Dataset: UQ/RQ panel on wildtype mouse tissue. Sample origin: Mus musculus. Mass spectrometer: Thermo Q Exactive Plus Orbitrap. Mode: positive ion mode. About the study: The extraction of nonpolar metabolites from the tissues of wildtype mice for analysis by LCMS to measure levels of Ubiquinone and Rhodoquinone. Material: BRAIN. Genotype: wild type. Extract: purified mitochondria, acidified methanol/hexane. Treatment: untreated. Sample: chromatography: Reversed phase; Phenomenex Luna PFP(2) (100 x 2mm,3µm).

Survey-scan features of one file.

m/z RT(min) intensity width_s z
704.512 4.74 7.0e4 5 -
662.955 4.74 7.0e4 3 -
694.494 4.74 6.9e4 6 -
669.418 4.74 5.7e4 8 -
606.385 4.74 4.9e4 5 -
663.955 4.74 1.0e5 5 -
843.714 4.74 9.9e4 9 -
766.380 4.74 9.8e4 5 -
802.675 4.74 9.1e4 11 -
708.768 4.74 8.8e4 4 -
796.375 4.74 8.1e4 4 -
702.620 4.74 6.4e4 6 -
841.516 4.74 6.2e4 5 -
774.447 4.74 6.1e4 38 -
811.356 4.74 4.8e4 5 -
666.342 4.74 4.7e4 4 -
706.498 4.75 1.1e5 6 -
920.726 4.75 8.2e4 3 -
801.675 4.75 6.2e4 7 -
611.595 4.75 5.3e4 3 -
604.603 4.75 4.3e4 5 -
798.522 4.75 3.7e4 4 -
853.695 4.76 1.1e5 8 1
893.704 4.76 9.5e4 9 -
634.449 4.76 9.1e4 3 -
791.549 4.76 8.1e4 5 -
861.631 4.77 1.1e5 4 -
808.678 4.77 8.5e4 3 -
636.598 4.77 5.0e4 4 -
922.587 4.77 3.7e4 3 -
649.442 4.77 3.6e4 4 -
766.533 4.78 9.6e4 14 -
600.558 4.78 9.0e4 3 1
920.736 4.78 6.9e4 3 -
921.743 4.78 6.6e4 10 -
863.619 4.78 6.2e4 3 -
827.697 4.78 6.1e4 4 -
879.587 4.78 5.4e4 13 1
694.635 4.78 4.8e4 6 -
876.654 4.78 4.6e4 10 -
991.734 4.78 3.4e4 3 -
925.271 4.78 2.4e4 5 2
658.606 4.79 9.7e4 4 1
958.743 4.79 8.2e4 4 -
978.796 4.79 7.7e4 4 -
783.660 4.79 7.4e4 19 -
957.736 4.79 7.3e4 5 -
926.760 4.79 7.1e4 6 1
785.677 4.79 5.9e4 4 -
722.659 4.79 5.9e4 9 -
639.508 4.79 5.2e4 2 -
854.721 4.79 5.1e4 9 -
637.620 4.79 5.0e4 4 -
896.732 4.79 5.0e4 7 -
984.765 4.79 4.7e4 4 -
672.519 4.79 4.7e4 4 -
903.718 4.79 3.2e4 7 -
956.759 4.79 3.2e4 7 -
702.534 4.79 3.2e4 42 -
690.519 4.79 2.8e4 7 2
678.613 4.79 2.6e4 7 -
746.556 4.79 2.5e4 5 -
952.790 4.80 9.9e4 4 1
700.571 4.80 6.1e4 3 -
660.496 4.80 6.0e4 4 -
785.685 4.80 6.0e4 7 -
913.719 4.80 5.3e4 3 -
983.758 4.80 4.7e4 4 -
780.700 4.80 4.3e4 3 -
778.558 4.80 3.9e4 4 -
965.729 4.80 3.5e4 5 -
966.763 4.80 3.2e4 3 -
861.500 4.80 3.2e4 36 -
636.483 4.80 2.9e4 2 -
779.693 4.80 2.8e4 10 -
669.601 4.81 8.4e4 2 -
625.477 4.81 8.2e4 5 -
734.569 4.81 7.6e4 92 -
642.594 4.81 7.1e4 3 -
716.635 4.81 4.8e4 4 -
929.748 4.81 4.4e4 9 -
643.516 4.81 2.9e4 6 -
752.658 4.81 2.4e4 5 -
748.680 4.82 1.1e5 6 -
826.705 4.82 8.4e4 9 -
910.777 4.82 8.1e4 5 1
714.591 4.82 8.0e4 6 -
838.722 4.82 7.0e4 10 1
915.728 4.82 6.0e4 14 1
825.703 4.82 5.9e4 8 -
895.733 4.82 5.9e4 13 -
840.706 4.82 5.3e4 7 -
742.628 4.82 5.0e4 5 -
897.737 4.82 4.9e4 10 -
688.507 4.82 4.9e4 7 -
841.691 4.82 4.8e4 7 -
743.624 4.82 4.7e4 7 -
696.642 4.82 3.9e4 6 -
659.497 4.82 2.4e4 4 -
936.797 4.84 9.6e4 4 1
884.732 4.84 6.7e4 5 -
964.717 4.84 4.4e4 5 -
819.602 4.84 4.2e4 4 -
771.661 4.84 4.2e4 8 -
943.745 4.84 4.2e4 7 -
986.229 4.84 3.4e4 4 -
723.660 4.84 3.0e4 12 -
665.620 4.84 2.9e4 4 -
741.636 4.84 2.3e4 4 -
765.702 4.84 2.3e4 4 -
694.496 4.85 1.0e5 4 1
962.800 4.85 6.9e4 7 -
889.675 4.85 5.1e4 3 -
986.749 4.85 4.7e4 6 1
967.784 4.85 4.6e4 7 1
920.722 4.85 4.0e4 4 -
939.747 4.85 3.7e4 7 1
954.771 4.85 3.4e4 3 -
682.620 4.85 3.3e4 9 1
988.760 4.85 2.9e4 9 -
685.586 4.85 2.5e4 4 -
880.764 4.85 2.3e4 3 -
941.740 4.86 8.8e4 3 -
700.556 4.86 7.3e4 3 -
621.445 4.86 6.0e4 286 -
856.731 4.86 5.9e4 11 -
644.209 4.86 5.9e4 25 -
754.629 4.86 5.7e4 4 1
744.607 4.86 5.5e4 2 -
705.513 4.86 5.1e4 7 -
624.612 4.86 5.0e4 14 -
703.536 4.86 4.5e4 9 -
706.509 4.86 4.4e4 6 -
640.598 4.86 4.4e4 7 1
841.702 4.86 4.3e4 9 -
738.674 4.86 3.9e4 7 -
791.555 4.86 3.2e4 4 -
855.731 4.86 2.8e4 13 -
710.651 4.86 2.7e4 4 -
905.593 4.86 2.3e4 7 -
864.662 4.87 1.0e5 4 -
801.641 4.87 8.7e4 2 -
698.601 4.87 5.8e4 9 -
891.652 4.87 3.6e4 9 -
719.537 4.87 3.4e4 6 -
948.779 4.87 3.2e4 5 -
748.558 4.87 3.0e4 4 -
704.524 4.87 2.9e4 7 -
721.516 4.87 2.2e4 4 -
627.489 4.88 1.1e5 3 -
863.647 4.88 1.1e5 6 -
653.510 4.88 8.1e4 5 1
886.710 4.88 8.0e4 12 1
672.628 4.88 7.0e4 4 1
949.690 4.88 6.2e4 3 1
727.613 4.88 3.1e4 2 -
738.531 4.89 5.9e4 7 -
928.748 4.89 5.1e4 6 -
820.600 4.89 4.0e4 4 -
870.725 4.89 3.6e4 5 -
896.744 4.89 3.5e4 6 -
780.701 4.89 3.0e4 6 -
680.383 4.89 3.0e4 3 -
759.577 4.89 2.8e4 4 -
697.213 4.89 2.3e4 29 -
842.688 4.90 1.1e5 6 1
729.624 4.90 4.0e4 6 -
775.567 4.90 3.4e4 8 -
910.764 4.90 3.4e4 6 -
935.742 4.90 3.1e4 9 -
731.660 4.90 2.9e4 4 -
909.749 4.90 2.8e4 6 -
847.627 4.91 4.5e4 7 -
881.595 4.91 3.9e4 4 -
939.728 4.91 3.6e4 4 -
659.487 4.91 3.4e4 5 -
758.565 4.91 3.2e4 4 -
917.698 4.91 2.8e4 5 -
977.725 4.91 2.3e4 4 -
663.366 4.92 9.2e4 4 -
848.655 4.92 5.5e4 4 -
902.718 4.92 4.5e4 12 -
919.714 4.92 4.4e4 10 -
804.712 4.92 4.0e4 6 -
838.566 4.92 2.9e4 4 -
854.731 4.92 2.9e4 9 -
687.407 4.92 2.6e4 2 -
923.612 4.92 2.6e4 18 -
966.772 4.92 2.5e4 4 -
817.620 4.92 2.5e4 6 -
763.693 4.92 2.3e4 7 -
617.609 4.93 1.0e5 4 1
960.759 4.93 6.5e4 9 -
663.277 4.93 5.3e4 5 1
827.701 4.93 4.9e4 11 -
762.701 4.93 4.7e4 3 1
606.586 4.93 4.7e4 5 -
712.614 4.93 4.6e4 9 -
985.776 4.93 4.2e4 4 -
735.567 4.93 3.9e4 48 -
692.650 4.93 3.5e4 5 -
961.783 4.93 3.5e4 3 -
656.614 4.93 3.0e4 6 -
630.463 4.93 2.6e4 4 -
752.513 4.94 9.8e4 134 -
954.800 4.94 6.4e4 5 1
820.582 4.94 5.3e4 3 -
696.658 4.94 4.1e4 7 -
912.731 4.94 4.0e4 4 -
713.633 4.94 3.9e4 10 -
938.750 4.94 3.8e4 3 -
774.592 4.94 3.5e4 19 -
656.605 4.94 3.3e4 3 -
717.544 4.94 3.3e4 10 1
657.602 4.94 2.8e4 7 -
746.547 4.94 2.3e4 7 -
819.591 4.95 9.8e4 5 -
795.654 4.95 6.1e4 3 -
747.569 4.95 5.8e4 10 -
629.600 4.95 4.8e4 6 -
933.732 4.95 4.8e4 6 -
768.648 4.95 4.7e4 6 -
626.586 4.95 2.3e4 5 -
959.757 4.96 1.1e5 6 -
958.758 4.96 1.0e5 5 -
986.777 4.96 5.4e4 7 1
604.527 4.97 9.8e4 15 1
631.614 4.97 7.6e4 12 -
686.641 4.97 7.4e4 5 -
835.587 4.97 6.2e4 6 -
688.522 4.97 5.2e4 287 -
925.741 4.97 3.7e4 4 -
733.555 4.97 3.4e4 9 -
947.745 4.97 3.0e4 7 -
833.601 4.97 2.5e4 3 -
891.664 4.97 2.3e4 6 -
728.611 4.98 7.5e4 14 1
877.633 4.98 7.2e4 6 -
748.558 4.98 4.7e4 4 -
937.756 4.98 3.8e4 8 -
654.626 4.98 3.2e4 4 -
774.257 4.98 2.7e4 3 1
652.638 4.99 1.1e5 20 1
922.762 4.99 6.2e4 21 -
897.739 4.99 6.0e4 26 -
871.735 4.99 5.5e4 7 -
923.781 4.99 5.0e4 15 -
672.511 4.99 4.0e4 11 -
679.476 4.99 3.3e4 4 -
752.654 4.99 3.2e4 12 -
730.634 4.99 3.1e4 2 -
737.681 4.99 2.7e4 11 -
645.213 4.99 2.4e4 22 -
731.604 4.99 2.2e4 2 -
874.703 5.00 7.7e4 5 -
718.664 5.00 6.4e4 6 1
875.694 5.00 5.6e4 5 -
834.723 5.00 5.1e4 2 -
848.666 5.00 4.6e4 2 -
953.754 5.00 4.3e4 10 -
815.704 5.00 4.3e4 2 -
642.506 5.00 4.3e4 44 -
856.722 5.00 4.1e4 12 -
778.707 5.00 4.1e4 16 -
841.715 5.00 3.4e4 3 -
876.662 5.00 3.4e4 10 -
694.652 5.00 3.4e4 10 -
758.573 5.00 3.3e4 7 -
839.714 5.00 3.1e4 4 -
724.658 5.00 2.9e4 6 -
710.659 5.00 2.8e4 10 -
849.678 5.01 1.1e5 6 -
964.828 5.01 9.9e4 4 1
640.534 5.01 7.1e4 2 -
844.732 5.01 6.8e4 6 -
645.551 5.01 6.5e4 3 -
911.740 5.01 5.8e4 4 -
832.654 5.01 4.8e4 4 -
653.510 5.01 4.8e4 5 -
870.731 5.01 4.6e4 7 -
921.749 5.01 4.4e4 10 -
822.656 5.01 4.4e4 7 -
845.718 5.01 3.8e4 6 -
658.505 5.01 3.5e4 41 -
906.812 5.01 3.5e4 6 -
975.787 5.01 3.4e4 3 -
978.231 5.01 3.4e4 6 -
662.513 5.01 2.8e4 3 -
880.765 5.01 2.5e4 9 -
676.635 5.01 2.3e4 5 1
943.755 5.02 1.1e5 9 1
796.669 5.02 8.9e4 15 1
969.773 5.02 7.6e4 9 -
904.763 5.02 7.5e4 10 -
647.456 5.02 5.3e4 4 -
927.740 5.02 5.2e4 19 -
869.716 5.02 4.7e4 23 -
929.755 5.02 4.5e4 7 -
931.759 5.02 4.4e4 7 -
898.763 5.02 4.2e4 18 -
905.786 5.02 4.1e4 11 -
899.749 5.02 4.0e4 12 -
648.455 5.02 3.8e4 7 -
750.707 5.02 3.6e4 6 1
637.638 5.02 3.2e4 11 -
776.695 5.02 3.0e4 7 -
949.779 5.02 2.9e4 3 -
661.500 5.02 2.9e4 23 -
952.788 5.02 2.9e4 2 -
608.388 5.02 2.7e4 36 -
704.504 5.02 2.5e4 7 -
878.755 5.03 7.2e4 7 -
901.731 5.03 5.5e4 17 -
736.681 5.03 5.4e4 8 -
692.658 5.03 5.0e4 18 -
771.653 5.03 4.8e4 4 -
655.489 5.03 4.5e4 3 -
708.662 5.03 4.3e4 11 1
799.683 5.03 4.3e4 4 -
743.647 5.03 4.3e4 9 -
903.722 5.03 3.9e4 10 -
801.646 5.03 3.9e4 6 -
731.587 5.03 3.7e4 4 -
780.715 5.03 3.6e4 9 -
857.717 5.03 3.5e4 5 -
810.563 5.03 3.5e4 9 -
840.717 5.03 3.5e4 11 -
971.778 5.03 3.2e4 6 -
738.674 5.03 2.9e4 9 -
797.137 5.03 2.2e4 4 -
686.394 5.04 9.0e4 7 1
930.766 5.04 8.1e4 10 1
726.629 5.04 7.1e4 7 -
909.721 5.04 6.0e4 11 -
615.626 5.04 6.0e4 14 -
824.678 5.04 5.9e4 7 -
935.722 5.04 5.3e4 9 -
678.643 5.04 5.1e4 7 -
764.720 5.04 5.0e4 5 -
748.546 5.04 3.9e4 30 -
868.724 5.04 3.2e4 9 -
956.217 5.04 2.9e4 7 -
697.643 5.04 2.8e4 19 -
753.654 5.04 2.6e4 6 -
795.648 5.04 2.6e4 3 -
626.597 5.04 2.4e4 9 -
779.698 5.04 2.3e4 6 -
765.701 5.04 2.2e4 17 -
817.469 5.05 9.2e4 36 1
788.611 5.05 8.3e4 24 -
977.714 5.05 8.2e4 6 1
955.739 5.05 7.5e4 4 1
814.687 5.05 6.4e4 5 -
631.111 5.05 6.3e4 3 1
744.636 5.05 5.6e4 7 -
826.686 5.05 5.3e4 9 -
794.705 5.05 4.6e4 4 -
693.668 5.05 3.9e4 12 -
780.703 5.05 3.9e4 10 -
790.581 5.05 3.6e4 2 -
932.805 5.05 3.3e4 10 -
777.569 5.05 3.1e4 11 -
673.636 5.05 2.9e4 3 -
791.552 5.05 2.8e4 8 -
713.449 5.05 2.8e4 19 -
649.452 5.05 2.3e4 10 -
680.619 5.05 2.3e4 7 -
820.727 5.06 8.7e4 5 1
741.527 5.06 8.5e4 4 -
642.606 5.06 8.4e4 4 1
742.508 5.06 7.0e4 4 1
823.658 5.06 6.9e4 7 -
722.503 5.06 6.4e4 4 -
936.772 5.06 6.0e4 9 -
796.540 5.06 4.9e4 16 -
976.807 5.06 4.6e4 7 -
732.546 5.06 4.3e4 22 1
869.731 5.06 4.2e4 9 -
903.708 5.06 4.1e4 11 -
669.422 5.06 3.9e4 15 1
648.855 5.06 3.2e4 4 -
879.610 5.06 3.2e4 13 -
975.764 5.06 3.2e4 7 -
716.534 5.06 3.2e4 9 -
769.672 5.06 3.0e4 6 -
799.481 5.06 2.9e4 3 -
982.799 5.06 2.8e4 3 -
800.488 5.06 2.7e4 3 -
648.405 5.06 2.7e4 4 -
826.153 5.06 2.6e4 6 -
767.532 5.06 2.4e4 6 -
985.780 5.06 2.3e4 4 -
882.769 5.06 2.3e4 7 -
775.448 5.06 2.3e4 22 -
894.697 5.07 8.1e4 7 -
832.639 5.07 8.0e4 6 -
772.633 5.07 6.6e4 6 1
751.546 5.07 3.9e4 5 -
818.721 5.07 2.7e4 6 -
601.462 5.07 2.6e4 6 -
